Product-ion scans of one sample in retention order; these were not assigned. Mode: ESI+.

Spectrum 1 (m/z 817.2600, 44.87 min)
184.0466 | 394
219.1860 | 165
470.3090 | 129
526.3344 | 232
599.7354 | 159
600.6895 | 179
631.7180 | 425
632.6567 | 1000
645.6183 | 169
688.4642 | 466
757.5946 | 203
758.5599 | 144
798.8169 | 260
799.6592 | 212

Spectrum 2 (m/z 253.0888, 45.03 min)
121.0587 | 51
123.1142 | 114
125.1126 | 50
151.1262 | 58
168.9852 | 76
175.1594 | 51
177.1317 | 47
193.0542 | 273
195.0460 | 847
211.0124 | 817
217.2179 | 149
235.2509 | 1000

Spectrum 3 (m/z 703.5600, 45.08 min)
184.0189 | 1000
185.0262 | 288
186.0109 | 128
685.6022 | 181

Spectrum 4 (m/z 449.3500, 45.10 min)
86.0969 | 108
99.0675 | 199
100.0829 | 117
141.0571 | 621
142.0875 | 511
143.1097 | 160
149.0006 | 118
289.1445 | 508
290.1711 | 1000
291.1423 | 947
308.1916 | 167
309.1696 | 287
431.3482 | 245
449.3483 | 92

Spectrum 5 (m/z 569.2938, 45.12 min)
345.0437 | 108
401.1067 | 564
457.1692 | 1000

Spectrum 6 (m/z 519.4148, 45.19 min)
262.1968 | 53
280.3373 | 73
281.2549 | 104
415.0930 | 62
456.3645 | 54
459.4214 | 93
460.4729 | 45
461.3872 | 64
474.3175 | 258
487.3513 | 48
500.5601 | 1000
501.4951 | 896
502.3664 | 150
503.2402 | 202

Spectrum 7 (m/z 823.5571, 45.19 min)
104.1069 | 147
120.9662 | 57
184.0732 | 658
185.0765 | 65
206.0551 | 60
222.0136 | 266
305.9804 | 1000
341.3051 | 120
385.2746 | 69
646.4599 | 93

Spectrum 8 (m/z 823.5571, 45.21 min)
184.0291 | 123
221.8685 | 115
305.8961 | 670
311.2339 | 113
340.2765 | 92
341.2355 | 257
385.2692 | 276
638.5508 | 537
651.6126 | 87
705.5874 | 102
722.5421 | 110
787.5525 | 191
805.5499 | 1000
806.5945 | 152

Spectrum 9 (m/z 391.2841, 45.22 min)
71.0700 | 115
113.0742 | 326
148.9466 | 956
167.0109 | 215
260.9839 | 206
279.1044 | 1000
373.2601 | 79

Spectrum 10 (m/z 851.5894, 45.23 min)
95.0860 | 42
102.0550 | 1000
146.9818 | 41
184.0733 | 253
243.9956 | 236
279.2673 | 128
284.0267 | 45
668.5868 | 85
750.4572 | 59
819.4732 | 194

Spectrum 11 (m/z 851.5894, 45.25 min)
324.2800 | 306
385.3084 | 155
496.3982 | 47
566.3556 | 237
607.5812 | 1000
806.5022 | 299

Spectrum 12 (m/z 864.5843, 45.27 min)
258.0503 | 513
563.3818 | 185
591.6344 | 242
601.6052 | 240
607.5404 | 555
679.6189 | 1000
724.6449 | 704
763.6682 | 303
801.2262 | 973
804.8469 | 174
806.6176 | 257
832.6011 | 204
846.6401 | 787
847.9052 | 181

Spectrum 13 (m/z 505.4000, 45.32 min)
235.1644 | 82
281.1718 | 114
282.0349 | 102
283.1332 | 114
392.4309 | 82
417.1045 | 239
442.0177 | 79
445.3253 | 90
446.3542 | 81
447.3795 | 162
459.3669 | 163
460.4086 | 1000
487.3388 | 785
488.2878 | 198

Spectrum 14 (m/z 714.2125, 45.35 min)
154.9614 | 374
211.0588 | 257
265.2512 | 438
303.2560 | 292
355.1542 | 225
371.1093 | 328
375.2095 | 550
393.2373 | 529
401.3363 | 187
419.2500 | 146
449.3065 | 228
577.5317 | 1000
578.5863 | 467
669.4741 | 172

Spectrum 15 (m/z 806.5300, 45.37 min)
184.0440 | 721
185.0400 | 166
341.3904 | 174
385.3174 | 169
505.1665 | 182
533.5939 | 191
589.6472 | 779
607.5499 | 1000
621.5304 | 281
687.6060 | 168
705.6318 | 276
724.5258 | 176
743.3071 | 193
788.6488 | 765

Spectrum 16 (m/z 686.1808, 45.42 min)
149.0445 | 80
184.0735 | 62
221.0830 | 53
223.0635 | 236
225.0430 | 146
266.9986 | 58
281.0513 | 243
285.0096 | 382
299.0618 | 286
341.0178 | 133
355.0697 | 1000
359.0284 | 214
361.0262 | 85
429.0882 | 53

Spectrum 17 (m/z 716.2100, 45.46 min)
95.0856 | 41
155.0103 | 197
184.0730 | 1000
211.0367 | 86

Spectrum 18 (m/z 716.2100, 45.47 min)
184.0541 | 1000
355.1622 | 170
357.1391 | 230
371.1301 | 161
372.1536 | 117
373.1645 | 201
375.3124 | 93
394.2787 | 72
579.7062 | 201
657.5817 | 98
671.5118 | 87
697.6147 | 95
698.5543 | 127
699.5103 | 98

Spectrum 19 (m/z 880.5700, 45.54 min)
183.9883 | 1000
184.9897 | 245
185.9660 | 74
575.5626 | 87
607.6010 | 43
695.5552 | 42
793.5162 | 301
862.4932 | 96

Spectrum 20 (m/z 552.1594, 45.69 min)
237.0615 | 1000
239.1887 | 59
503.1173 | 211
507.4943 | 43
534.8422 | 266

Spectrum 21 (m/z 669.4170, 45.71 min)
431.1986 | 311
432.1205 | 700
503.2547 | 170
504.1770 | 978
522.1469 | 154
563.5624 | 524
564.2255 | 1000
571.6565 | 221
606.6088 | 237
611.4854 | 259
613.3253 | 179
624.4584 | 374
650.6462 | 142
651.5462 | 338

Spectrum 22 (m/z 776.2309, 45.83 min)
184.0011 | 1000
185.0011 | 138
281.0374 | 134
355.1120 | 132
371.0754 | 230
390.3001 | 130
429.1607 | 231
503.1399 | 395
519.1270 | 139
591.6333 | 199
717.5342 | 559
741.2217 | 917
757.5730 | 220
758.6449 | 519

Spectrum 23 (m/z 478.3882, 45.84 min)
99.0437 | 436
100.1122 | 902
109.1016 | 613
113.0611 | 342
115.0759 | 470
149.0226 | 1000
154.1595 | 448
156.1748 | 578
172.1689 | 340
181.7824 | 275
184.0736 | 611
419.8484 | 510
445.7581 | 296
460.3416 | 422

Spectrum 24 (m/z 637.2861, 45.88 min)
311.1273 | 53
313.0601 | 62
369.1462 | 187
393.0345 | 94
449.1314 | 1000
450.0955 | 130
525.1501 | 103
581.2662 | 302

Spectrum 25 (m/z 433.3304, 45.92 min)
98.9842 | 1000
149.0232 | 423
208.9526 | 126
210.9499 | 173

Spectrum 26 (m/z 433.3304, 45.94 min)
85.0907 | 317
99.0948 | 153
127.0468 | 557
141.1047 | 660
148.9346 | 177
275.0771 | 935
289.0871 | 1000
293.2244 | 276
307.1576 | 267
318.9165 | 49
320.9461 | 404
322.9559 | 286
415.3473 | 204
416.3636 | 72

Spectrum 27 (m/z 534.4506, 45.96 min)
174.0975 | 85
243.1110 | 72
453.2976 | 114
457.4081 | 77
461.5047 | 151
471.4032 | 143
472.4218 | 90
474.6890 | 299
476.4421 | 110
478.3745 | 75
489.4392 | 265
499.4216 | 126
516.4458 | 1000
517.3407 | 316

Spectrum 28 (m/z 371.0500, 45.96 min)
116.9680 | 144
195.0358 | 1000
268.9496 | 81
310.9967 | 100
329.0072 | 110
353.0436 | 46
371.0545 | 65

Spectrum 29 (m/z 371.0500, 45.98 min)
128.9584 | 98
146.9630 | 93
194.9571 | 233
241.0920 | 81
259.1088 | 324
294.9417 | 136
311.0767 | 91
325.2511 | 63
328.9637 | 1000
352.2401 | 44
353.0679 | 253
355.0592 | 522
371.0498 | 83

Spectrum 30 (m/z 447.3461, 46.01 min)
85.0895 | 140
99.0988 | 127
141.0395 | 535
148.9724 | 111
289.0482 | 1000
307.1203 | 219

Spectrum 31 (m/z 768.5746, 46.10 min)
95.0856 | 53
109.1013 | 42
184.0732 | 42
198.9740 | 161
239.2367 | 99
313.2737 | 154
551.5026 | 1000

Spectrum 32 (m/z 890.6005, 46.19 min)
258.0499 | 809
385.3120 | 193
627.6151 | 188
633.5527 | 1000
696.4565 | 179
705.6559 | 725
750.6716 | 265
789.5836 | 554
803.6151 | 216
805.6332 | 214
831.8939 | 183
832.6917 | 211
858.6088 | 209
872.4919 | 672

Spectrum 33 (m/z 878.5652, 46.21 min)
183.9978 | 1000
350.3370 | 50
351.2690 | 52
550.3638 | 51
567.3964 | 42
568.4256 | 43
633.5304 | 84
634.6471 | 334
833.6113 | 103

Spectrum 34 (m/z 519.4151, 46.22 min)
262.3179 | 233
263.2852 | 95
280.9865 | 273
297.1157 | 76
391.3338 | 69
415.0902 | 115
416.0964 | 83
417.4147 | 112
459.3912 | 83
473.4365 | 95
474.4525 | 376
501.5220 | 1000
502.4578 | 90
503.2001 | 187

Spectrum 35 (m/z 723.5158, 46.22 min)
146.9814 | 115
184.0730 | 566
185.0766 | 151
186.0781 | 49
540.4739 | 1000
664.4669 | 331

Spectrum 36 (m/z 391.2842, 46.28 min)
71.0997 | 127
113.0963 | 334
149.0078 | 1000
166.9955 | 213
261.0561 | 199
279.1398 | 932
373.2580 | 260

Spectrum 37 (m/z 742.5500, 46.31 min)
183.9608 | 663
559.6580 | 61
601.5575 | 660
641.3955 | 68
649.4873 | 194
679.5913 | 103
682.5084 | 48
683.5258 | 272
696.6536 | 143
697.5336 | 1000
698.4908 | 83
724.0183 | 47
724.6774 | 111
725.4410 | 66

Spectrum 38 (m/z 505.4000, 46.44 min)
194.9633 | 167
280.9767 | 863
282.0981 | 494
283.0286 | 771
415.1078 | 148
417.0577 | 279
445.4968 | 134
446.8365 | 203
447.4464 | 209
460.3452 | 1000
470.6697 | 149
487.4608 | 896
488.2988 | 244
489.0394 | 318

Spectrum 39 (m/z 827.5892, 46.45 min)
324.2719 | 292
361.2616 | 156
496.3326 | 72
542.3173 | 309
583.5342 | 1000
584.1855 | 47
767.5028 | 137
768.5264 | 120
782.5533 | 316
809.6307 | 55

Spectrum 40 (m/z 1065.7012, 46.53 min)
265.2363 | 117
382.0837 | 87
503.5195 | 99
504.4167 | 91
520.6273 | 193
521.5485 | 109
522.5852 | 222
596.2709 | 74
683.5708 | 85
846.6487 | 110
862.8881 | 113
991.3698 | 122
1047.8052 | 1000
1065.7119 | 96

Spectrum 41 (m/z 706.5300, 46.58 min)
183.9799 | 1000
184.9717 | 261
185.9855 | 132

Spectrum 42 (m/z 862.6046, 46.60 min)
520.4714 | 124
538.5686 | 104
564.1818 | 94
583.6552 | 176
591.9268 | 84
677.5121 | 1000
678.2698 | 87
704.6981 | 101
775.5408 | 131
802.6053 | 391
803.5530 | 118
804.5245 | 440
844.6464 | 937
845.6860 | 208

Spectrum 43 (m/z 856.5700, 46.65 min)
183.9490 | 1000
184.9928 | 248
186.0066 | 84
671.5115 | 228
769.4307 | 55
838.5857 | 50

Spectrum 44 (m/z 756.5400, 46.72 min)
183.9926 | 1000
185.0155 | 236
185.9840 | 126
697.5615 | 131
738.4955 | 42

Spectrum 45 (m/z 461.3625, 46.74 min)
85.0940 | 197
99.1220 | 253
113.0704 | 58
141.0605 | 646
148.9834 | 70
155.0876 | 547
288.1560 | 60
289.1530 | 1000
303.1031 | 853
307.1999 | 248
321.2291 | 223

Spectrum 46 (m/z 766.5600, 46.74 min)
184.0730 | 1000
198.9738 | 186

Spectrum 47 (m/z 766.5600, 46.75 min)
183.9756 | 490
198.8748 | 660
511.3084 | 225
549.5264 | 198
594.3772 | 124
613.5187 | 116
623.5098 | 101
625.6292 | 1000
643.6216 | 234
703.6595 | 156
707.4402 | 137
721.7480 | 101
748.6655 | 331
749.5476 | 154

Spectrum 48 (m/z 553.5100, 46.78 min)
123.0399 | 119
124.0516 | 62
137.0573 | 96
138.1092 | 60
151.1492 | 57
166.1467 | 40
221.2244 | 87
222.2265 | 71
239.1486 | 927
240.1812 | 1000
241.1737 | 171
504.0316 | 69
535.4402 | 92
536.2813 | 111

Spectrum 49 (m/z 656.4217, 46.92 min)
443.1769 | 48
499.2393 | 1000
555.3015 | 662
611.3640 | 155

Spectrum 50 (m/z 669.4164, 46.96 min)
431.1217 | 169
432.1658 | 720
474.1859 | 280
504.1446 | 258
522.0446 | 154
563.2948 | 224
564.2963 | 377
606.6483 | 420
609.3597 | 160
611.3964 | 650
624.3489 | 1000
650.9904 | 313
651.6943 | 450
652.5762 | 198

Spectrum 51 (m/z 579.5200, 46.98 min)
135.0116 | 30
239.1647 | 94
240.1449 | 127
241.1888 | 40
247.1865 | 38
248.2028 | 44
265.1799 | 173
266.1943 | 243
267.1776 | 87
321.2329 | 43
322.2416 | 58
323.2318 | 38
505.4910 | 52
579.5244 | 1000

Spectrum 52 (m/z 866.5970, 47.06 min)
258.1248 | 801
565.2039 | 232
577.7069 | 237
581.2577 | 147
593.5422 | 253
609.6449 | 990
622.6482 | 148
654.1785 | 188
655.2712 | 427
681.6487 | 1000
765.6750 | 369
803.1917 | 450
821.6083 | 151
848.6576 | 530

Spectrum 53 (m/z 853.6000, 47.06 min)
184.0652 | 51
324.2869 | 113
350.3105 | 145
361.4103 | 63
387.3951 | 68
542.3333 | 160
568.3927 | 101
609.5946 | 1000
808.6096 | 371

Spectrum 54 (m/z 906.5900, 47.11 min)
341.1144 | 199
355.0745 | 844
429.0805 | 966
591.5327 | 383
601.6459 | 339
633.6082 | 135
646.7505 | 214
825.7111 | 211
843.7159 | 314
848.6552 | 1000
861.8583 | 225
888.6100 | 722
889.5516 | 705
890.3953 | 139

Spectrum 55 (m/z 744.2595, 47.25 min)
184.0289 | 102
280.9944 | 58
297.0334 | 66
341.0396 | 61
355.0468 | 235
371.0511 | 222
429.0452 | 1000
445.0612 | 396
519.1479 | 56
651.1995 | 50
666.5006 | 56
667.1685 | 324
681.1903 | 338
684.6189 | 115

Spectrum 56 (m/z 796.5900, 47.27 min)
577.6073 | 171
578.6313 | 337
579.5593 | 1000
580.2399 | 55
625.5625 | 257

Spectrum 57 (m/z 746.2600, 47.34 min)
184.0689 | 190
355.1063 | 211
357.1324 | 210
371.1438 | 191
373.2068 | 260
429.1988 | 559
430.1434 | 433
431.1058 | 948
445.1877 | 261
446.1842 | 169
447.1530 | 505
575.5658 | 1000
669.1477 | 842
683.1760 | 629

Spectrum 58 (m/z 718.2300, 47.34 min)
107.0587 | 68
136.0620 | 69
180.2032 | 72
184.0729 | 1000
355.0765 | 84
356.0708 | 71
357.0686 | 139
367.7389 | 71
405.1390 | 74
422.4353 | 70
437.4678 | 76
518.4573 | 68
577.4905 | 151
583.1369 | 73

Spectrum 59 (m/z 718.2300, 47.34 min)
184.1266 | 148
357.1515 | 165
371.2373 | 146
373.1257 | 211
429.1458 | 297
430.1140 | 295
431.1586 | 760
445.1725 | 224
446.1945 | 195
447.1250 | 463
653.2194 | 183
668.5533 | 277
669.1902 | 1000
683.2712 | 716

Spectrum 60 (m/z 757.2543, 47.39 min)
184.0721 | 1000
221.0095 | 87
280.9914 | 555
341.1016 | 86
355.0871 | 81
429.1520 | 381
503.0914 | 725
519.2314 | 71
586.5630 | 91
653.3250 | 64
695.5515 | 72
698.3955 | 98
704.7009 | 65
740.6674 | 160

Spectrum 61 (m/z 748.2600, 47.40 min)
184.0836 | 591
357.1400 | 304
373.1443 | 262
430.1723 | 293
431.1473 | 935
432.0460 | 675
433.0149 | 821
447.0842 | 494
576.5380 | 326
577.5579 | 405
655.2225 | 303
671.2025 | 818
685.1405 | 1000
730.6499 | 264

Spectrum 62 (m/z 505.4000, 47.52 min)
281.1345 | 244
282.1821 | 152
283.1041 | 301
341.4140 | 176
343.0323 | 105
417.1687 | 169
442.3655 | 105
445.3649 | 106
459.2065 | 151
460.3799 | 644
486.5513 | 91
487.4106 | 1000
488.4032 | 498
489.2018 | 265

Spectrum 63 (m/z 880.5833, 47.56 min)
183.9612 | 1000
568.3739 | 57
570.3384 | 51
636.5110 | 206
793.4883 | 41
822.6439 | 509
835.7512 | 57
862.6929 | 82

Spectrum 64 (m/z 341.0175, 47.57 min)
95.0366 | 401
109.1148 | 325
111.1379 | 208
123.1090 | 216
137.1570 | 170
151.1803 | 141
153.1257 | 105
165.1823 | 135
265.2222 | 191
267.2220 | 576
281.2387 | 117
323.3425 | 250
324.9926 | 1000
325.9474 | 127

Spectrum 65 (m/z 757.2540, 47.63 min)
183.9977 | 1000
185.1336 | 173
473.1069 | 48
482.4190 | 54
489.0982 | 49
524.5032 | 61
550.0153 | 49
652.1101 | 63
657.6317 | 46
697.4784 | 161
712.4707 | 80
735.5807 | 94
739.5209 | 74
740.5326 | 64

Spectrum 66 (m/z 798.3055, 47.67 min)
184.0670 | 215
195.0320 | 107
577.6851 | 113
578.6233 | 442
579.6434 | 663
580.6158 | 1000
581.6144 | 375
603.5811 | 308
613.5989 | 401
625.5420 | 277
626.6154 | 333
627.6846 | 124
779.5553 | 99
780.6328 | 320

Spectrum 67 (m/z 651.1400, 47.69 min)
157.0410 | 78
159.1321 | 83
171.1106 | 103
195.1803 | 77
199.1071 | 81
201.1019 | 86
211.1197 | 118
267.2554 | 110
293.2535 | 108
341.3092 | 1000
367.2719 | 156
593.6041 | 86
594.5004 | 312
595.4413 | 180

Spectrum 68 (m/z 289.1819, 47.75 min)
106.1462 | 266
177.1039 | 88
189.2157 | 134
215.1397 | 195
229.1990 | 405
230.0592 | 99
233.2815 | 141
243.2902 | 131
244.2596 | 121
247.1765 | 105
253.2097 | 181
257.2239 | 89
271.2534 | 1000
272.1936 | 628

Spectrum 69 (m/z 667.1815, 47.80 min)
110.0687 | 64
184.0733 | 383
223.0509 | 157
224.0538 | 84
279.1151 | 113
280.1161 | 73
311.2941 | 449
433.1544 | 146
434.1547 | 87
453.1190 | 117
454.1268 | 224
509.1887 | 137
510.1860 | 396
622.3117 | 1000

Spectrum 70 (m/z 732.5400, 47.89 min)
184.0235 | 1000
185.0123 | 247
186.0414 | 109

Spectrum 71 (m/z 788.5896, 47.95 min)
184.0730 | 1000
603.5338 | 112
647.5010 | 122

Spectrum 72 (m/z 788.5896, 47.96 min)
184.0316 | 111
603.5856 | 1000
647.5878 | 844
730.6060 | 185
770.6791 | 45

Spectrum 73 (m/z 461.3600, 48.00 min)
141.0613 | 151
149.1433 | 72
155.0793 | 207
289.2569 | 298
303.1603 | 385
307.2493 | 172
321.2473 | 106
444.2419 | 49
445.1664 | 1000

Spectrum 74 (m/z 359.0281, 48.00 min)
218.9870 | 104
236.1176 | 148
255.0150 | 130
267.3340 | 118
269.0929 | 186
296.2899 | 432
299.1740 | 232
313.1822 | 278
314.2516 | 806
317.1470 | 243
340.2509 | 106
341.3152 | 1000
342.3099 | 367
343.0650 | 113

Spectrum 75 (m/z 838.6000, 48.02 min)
651.6417 | 78
652.6548 | 118
653.6169 | 1000
697.5559 | 111
780.6270 | 65

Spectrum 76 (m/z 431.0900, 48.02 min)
98.9842 | 55
149.0448 | 301
151.0414 | 96
167.0553 | 59
341.0179 | 141
342.0183 | 164
343.0154 | 711
359.0283 | 195
360.0290 | 231
361.0259 | 1000
431.0866 | 259

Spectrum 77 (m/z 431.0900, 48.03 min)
341.0378 | 198
342.0432 | 294
343.0119 | 1000

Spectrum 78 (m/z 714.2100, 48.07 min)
136.8335 | 45
146.9815 | 190
155.0101 | 98
184.0730 | 1000
211.0380 | 65
341.0004 | 56
355.0703 | 117
374.7078 | 40
375.2320 | 44
483.6969 | 49
509.4532 | 81
531.4386 | 175
613.2789 | 42
655.4349 | 90

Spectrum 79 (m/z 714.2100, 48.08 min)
184.0233 | 73
267.0253 | 49
355.0634 | 618
371.0758 | 1000
373.1629 | 50
507.1657 | 44
654.7164 | 50
655.4788 | 179
696.3146 | 97

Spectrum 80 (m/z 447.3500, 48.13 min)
85.0767 | 41
141.0330 | 177
289.0923 | 253
307.1849 | 76
343.0346 | 40
431.1223 | 1000

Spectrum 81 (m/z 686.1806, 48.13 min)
149.0453 | 43
184.0717 | 123
223.0638 | 208
225.0433 | 137
266.9982 | 64
281.0513 | 120
285.0096 | 279
299.0619 | 220
341.0143 | 72
342.0064 | 53
355.0699 | 1000
357.0696 | 54
359.0276 | 106
668.3970 | 40

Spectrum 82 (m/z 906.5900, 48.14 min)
286.9808 | 255
341.0145 | 210
355.0431 | 584
429.0867 | 987
430.1845 | 184
601.6539 | 518
603.6459 | 127
607.5461 | 130
633.6276 | 137
825.8328 | 183
843.7140 | 137
848.5997 | 1000
888.7543 | 778
889.7653 | 213

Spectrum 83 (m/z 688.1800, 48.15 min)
355.0493 | 349
356.0423 | 208
357.0381 | 472
371.0585 | 732
372.0504 | 467
373.0726 | 1000
375.0500 | 40
547.4875 | 384
670.5569 | 49
671.2104 | 46

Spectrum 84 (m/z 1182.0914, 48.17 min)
573.1461 | 183
601.1501 | 348
673.0803 | 122
701.0475 | 422
1163.7438 | 65
1165.0416 | 1000

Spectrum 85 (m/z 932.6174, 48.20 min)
286.9902 | 1000
287.9928 | 142
305.0004 | 43

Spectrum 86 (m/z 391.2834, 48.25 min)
113.0731 | 346
149.0016 | 986
167.0079 | 189
261.0353 | 233
279.1478 | 1000
373.3578 | 65

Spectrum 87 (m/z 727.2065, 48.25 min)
95.0852 | 43
124.9998 | 48
155.0101 | 147
184.0730 | 1000
211.0348 | 40
237.2200 | 59
255.2337 | 66
339.2527 | 102
398.3245 | 92

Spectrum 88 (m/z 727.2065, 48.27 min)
183.9999 | 819
339.2656 | 266
398.3121 | 293
543.5792 | 179
544.6898 | 103
591.6135 | 128
629.6510 | 168
664.5543 | 227
667.4733 | 1000
668.5326 | 396
681.2675 | 335
682.4521 | 558
708.5868 | 158
709.6372 | 416

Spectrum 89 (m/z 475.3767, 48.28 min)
113.1066 | 227
141.0598 | 647
148.9529 | 125
155.0428 | 497
169.0294 | 342
289.0627 | 1000
303.0519 | 664
307.1436 | 567
317.2318 | 445
321.2439 | 271
335.1865 | 392
339.2715 | 145
419.2831 | 193
457.2509 | 153

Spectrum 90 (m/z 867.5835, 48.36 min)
184.0646 | 160
594.6744 | 148
603.5436 | 199
604.6583 | 1000
607.5284 | 295
668.7256 | 162
681.4905 | 168
682.6666 | 888
780.7010 | 168
786.6538 | 145
804.2003 | 266
809.5367 | 178
849.7087 | 633
850.7391 | 148

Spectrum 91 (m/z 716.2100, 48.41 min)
184.0367 | 949
355.0142 | 610
356.0762 | 169
357.1523 | 661
371.1409 | 944
372.1901 | 614
373.1012 | 1000
429.1231 | 235
445.1746 | 168
547.5415 | 268
575.7185 | 288
681.2621 | 202
697.6956 | 143
698.5852 | 211

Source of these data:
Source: Mus musculus
Instrument: LTQ Orbitrap Velos
Sample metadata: time: 7 days; material: lung; method: lipidomics LC-MS/MS positive mode, LTQ Orbitrap Velos
Study: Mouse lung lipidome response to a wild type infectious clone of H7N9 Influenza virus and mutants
